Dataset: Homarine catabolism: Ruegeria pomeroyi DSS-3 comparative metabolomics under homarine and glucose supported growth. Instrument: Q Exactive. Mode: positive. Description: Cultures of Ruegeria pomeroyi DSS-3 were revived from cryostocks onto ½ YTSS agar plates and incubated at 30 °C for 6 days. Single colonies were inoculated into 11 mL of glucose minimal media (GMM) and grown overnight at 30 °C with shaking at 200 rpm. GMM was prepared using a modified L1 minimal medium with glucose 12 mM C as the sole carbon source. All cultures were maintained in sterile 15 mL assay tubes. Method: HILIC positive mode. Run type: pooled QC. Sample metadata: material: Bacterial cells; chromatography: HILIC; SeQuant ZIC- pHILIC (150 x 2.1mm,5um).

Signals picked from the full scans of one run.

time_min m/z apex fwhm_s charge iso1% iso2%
12.21 162.9976 3.5e4 9 - - -
12.22 98.0604 3.9e4 13 - - -
12.22 474.8933 2.2e4 35 - - -
12.22 189.0047 3.8e4 8 - - -
12.22 352.9088 2.4e4 32 - - -
12.23 85.0765 1.6e5 1 - - -
12.23 124.1001 1.6e5 1 - - -
12.23 97.0764 1.5e5 1 - - -
12.23 89.0714 1.4e5 1 - - -
12.23 142.0800 1.4e5 2 - - -
12.23 130.0975 1.4e5 2 - - -
12.23 69.0454 1.3e5 1 - - -
12.23 111.0919 1.2e5 1 - - -
12.23 73.0767 1.2e5 1 - - -
12.23 98.0716 1.1e5 2 - - -
12.23 102.0665 1.1e5 1 - - -
12.23 126.1026 1.1e5 1 - - -
12.23 117.0660 1.1e5 2 - - -
12.23 117.1024 9.0e4 1 - - -
12.23 106.0865 8.6e4 121 - - -
12.23 153.0901 8.4e4 1 - - -
12.23 113.0712 8.4e4 2 - - -
12.23 115.0868 8.3e4 1 - - -
12.23 99.0556 7.7e4 2 - - -
12.23 76.0763 7.6e4 2 - - -
12.23 116.0708 7.2e4 13 - - -
12.23 127.0866 6.5e4 1 - - -
12.23 116.0820 6.4e4 2 - - -
12.23 157.1083 6.2e4 2 - - -
12.23 129.1023 6.2e4 2 - - -
12.23 99.0920 6.2e4 1 - - -
12.23 86.0718 6.1e4 2 - - -
12.23 100.0873 6.0e4 2 - - -
12.23 89.0350 5.4e4 3 - - -
12.23 142.0973 5.0e4 2 - - -
12.23 131.0815 4.6e4 1 - - -
12.23 143.0812 4.5e4 2 - - -
12.23 114.1028 4.5e4 2 - - -
12.23 140.0817 4.4e4 1 - - -
12.23 112.0871 4.3e4 1 - - -
12.23 80.9484 4.2e4 2 - - -
12.23 113.1075 4.0e4 3 - - -
12.23 144.1130 3.9e4 2 - - -
12.23 100.0509 3.9e4 2 - - -
12.23 146.0922 3.7e4 1 - - -
12.23 568.2961 3.6e4 2 - - -
12.23 129.0659 3.5e4 3 - - -
12.23 145.0971 3.5e4 2 - - -
12.23 128.0818 3.5e4 2 - - -
12.23 126.0662 3.1e4 3 - - -
12.23 154.0973 3.0e4 2 - - -
12.23 123.1146 2.9e4 3 - - -
12.23 103.0506 2.7e4 2 - - -
12.23 122.0714 2.7e4 2 - - -
12.23 162.0759 2.7e4 3 - - -
12.23 105.0669 2.5e4 1 - - -
12.23 156.1131 2.4e4 3 - - -
12.23 119.0818 2.2e4 2 - - -
12.23 138.0549 2.2e4 2 - - -
12.24 117.1136 5.5e4 2 - - -
12.24 142.0775 2.6e4 2 - - -
12.29 144.0654 4.0e4 2 - - -
12.29 181.0113 1.6e5 1 - - -
12.29 87.0922 1.3e5 1 - - -
12.29 124.1001 1.1e5 1 - - -
12.29 111.0919 8.0e4 2 - - -
12.29 97.0764 7.6e4 2 - - -
12.29 117.1024 2.7e4 2 - - -
12.29 109.0763 2.6e4 2 - - -
12.29 190.0569 2.5e4 8 - - -
12.29 232.9682 2.3e4 8 - - -
12.30 172.0241 2.3e4 8 - - -
12.30 216.9943 1.3e5 11 - - -
12.30 195.0125 5.4e4 10 - - -
12.31 127.0252 7.5e4 9 - - -
12.32 170.0116 2.5e4 9 - - -
12.35 128.9535 7.0e4 8 - - -
12.35 206.9665 3.2e4 10 - - -
12.37 212.9745 2.8e4 10 - - -
12.38 365.1052 6.5e4 53 - - -
12.38 236.0716 2.7e4 112 - - -
12.39 235.0923 8.9e4 10 - - -
12.46 321.1030 3.6e4 9 - - -
12.47 86.0606 9.0e4 92 - - -
12.47 278.1427 5.4e4 11 1 13 -
12.47 316.1880 4.1e4 106 - - -
12.48 299.1211 1.2e5 10 1 12 -
12.49 84.0813 2.3e4 10 - - -
12.50 214.1068 8.4e4 11 - - -
12.51 396.9157 2.1e4 39 - - -
12.55 141.0737 5.9e4 1 - - -
12.57 124.1001 1.5e5 1 - - -
12.57 111.0919 9.4e4 1 - - -
12.57 97.0764 9.1e4 1 - - -
12.57 103.0869 5.2e4 1 - - -
12.57 117.1024 4.4e4 1 - - -
12.57 144.0654 3.9e4 1 - - -
12.57 127.0866 3.4e4 1 - - -
12.57 109.0763 3.2e4 1 - - -
12.57 115.0868 3.2e4 1 - - -
12.57 129.1023 2.9e4 1 - - -
12.57 143.0811 2.2e4 1 - - -
12.57 140.0817 2.2e4 1 - - -
12.57 99.0920 2.0e4 1 - - -
12.58 161.0920 6.8e4 1 - - -
12.58 69.0454 4.4e4 1 - - -
12.58 80.9484 4.1e4 1 - - -
12.58 153.0902 3.2e4 1 - - -
12.58 73.0766 2.6e4 1 - - -
12.59 180.0865 3.8e4 12 - - -
12.65 141.0737 6.7e4 1 - - -
12.65 161.0920 4.7e4 1 - - -
12.65 69.0454 4.7e4 1 - - -
12.65 181.0114 3.6e4 1 - - -
12.65 73.0767 3.3e4 1 - - -
12.66 434.1370 2.1e4 13 - - -
12.67 399.1441 1.4e5 19 - - -
12.67 462.1230 2.9e4 14 - - -
12.67 435.1040 2.0e4 11 - - -
12.68 87.0922 1.3e5 1 - - -
12.68 181.0113 1.1e5 1 - - -
12.68 111.0919 8.4e4 1 - - -
12.68 124.1002 8.3e4 1 - - -
12.68 97.0764 8.1e4 1 - - -
12.68 109.0763 3.3e4 1 - - -
12.68 117.1025 2.8e4 1 - - -
12.68 144.0655 2.8e4 1 - - -
12.68 400.1479 2.7e4 16 - - -
12.68 129.1023 2.3e4 1 - - -
12.68 122.0714 2.0e4 2 - - -
12.70 731.3020 5.4e4 9 - - -
12.71 588.2334 2.0e4 13 - - -
12.71 399.1275 4.2e4 14 - - -
12.71 461.1283 3.8e4 13 - - -
12.72 141.0737 8.6e4 1 - - -
12.72 181.0113 3.5e4 1 - - -
12.72 124.1001 3.0e4 1 - - -
12.72 130.1590 6.4e4 95 - - -
12.72 379.1496 3.1e4 12 - - -
12.73 393.1193 1.0e5 13 - - -
12.73 371.1866 5.3e4 12 - - -
12.76 141.0737 7.6e4 1 - - -
12.76 181.0114 3.8e4 1 - - -
12.76 73.0767 3.0e4 1 - - -
12.76 124.1002 2.8e4 1 - - -
12.77 291.1185 2.6e4 9 - - -
12.80 324.0589 2.8e4 9 - - -
12.80 140.0372 1.9e4 8 - - -
12.81 250.1776 2.1e4 102 - - -
12.84 112.0508 4.4e4 27 - - -
12.86 178.9926 9.2e4 8 - - -
12.88 428.0365 3.5e4 19 - - -
12.88 200.9746 2.2e4 9 - - -
12.91 138.0912 4.5e4 1 - - -
12.92 506.0987 3.6e4 15 - - -
12.95 138.0912 5.1e4 7 - - -
12.95 198.9647 3.0e4 8 - - -
12.97 484.1166 8.8e4 16 1 21 -
12.98 100.0761 8.1e4 17 - - -
13.09 427.0949 2.0e4 15 - - -
13.11 181.0113 1.1e5 1 - - -
13.11 111.0919 9.1e4 1 - - -
13.11 97.0764 8.8e4 1 - - -
13.11 124.1001 8.2e4 1 - - -
13.11 103.0869 7.0e4 1 - - -
13.11 147.0763 6.3e4 1 - - -
13.11 161.0920 6.1e4 1 - - -
13.11 117.0660 4.2e4 1 - - -
13.11 117.1024 4.0e4 1 - - -
13.11 115.0867 3.6e4 1 - - -
13.11 73.0767 3.2e4 1 - - -
13.11 140.0817 3.1e4 1 - - -
13.11 129.1023 3.0e4 1 - - -
13.11 144.0654 3.0e4 1 - - -
13.11 99.0920 2.0e4 1 - - -
13.14 138.0912 5.1e4 8 1 11 -
13.15 117.1137 5.9e4 2 - - -
13.16 85.0765 1.4e5 1 - - -
13.16 147.0763 1.3e5 1 - - -
13.16 84.0449 1.2e5 1 - - -
13.16 117.1024 1.2e5 1 - - -
13.16 73.0767 1.2e5 2 - - -
13.16 126.1026 1.1e5 1 - - -
13.16 69.0454 1.1e5 2 - - -
13.16 161.0920 1.0e5 1 - - -
13.16 115.0868 9.6e4 1 - - -
13.16 89.0714 8.9e4 2 - - -
13.16 113.0711 8.9e4 1 - - -
13.16 98.0716 8.4e4 1 - - -
13.16 127.0866 8.4e4 1 - - -
13.16 117.0660 8.1e4 1 - - -
13.16 153.0902 8.1e4 1 - - -
13.16 129.1023 7.7e4 1 - - -
13.16 99.0556 6.7e4 2 - - -
13.16 176.1393 6.6e4 4 - - -
13.16 109.0762 6.0e4 1 - - -
13.16 113.1076 5.9e4 1 - - -
13.16 99.0920 5.8e4 1 - - -
13.16 140.0817 5.4e4 1 - - -
13.16 102.0665 5.2e4 1 - - -
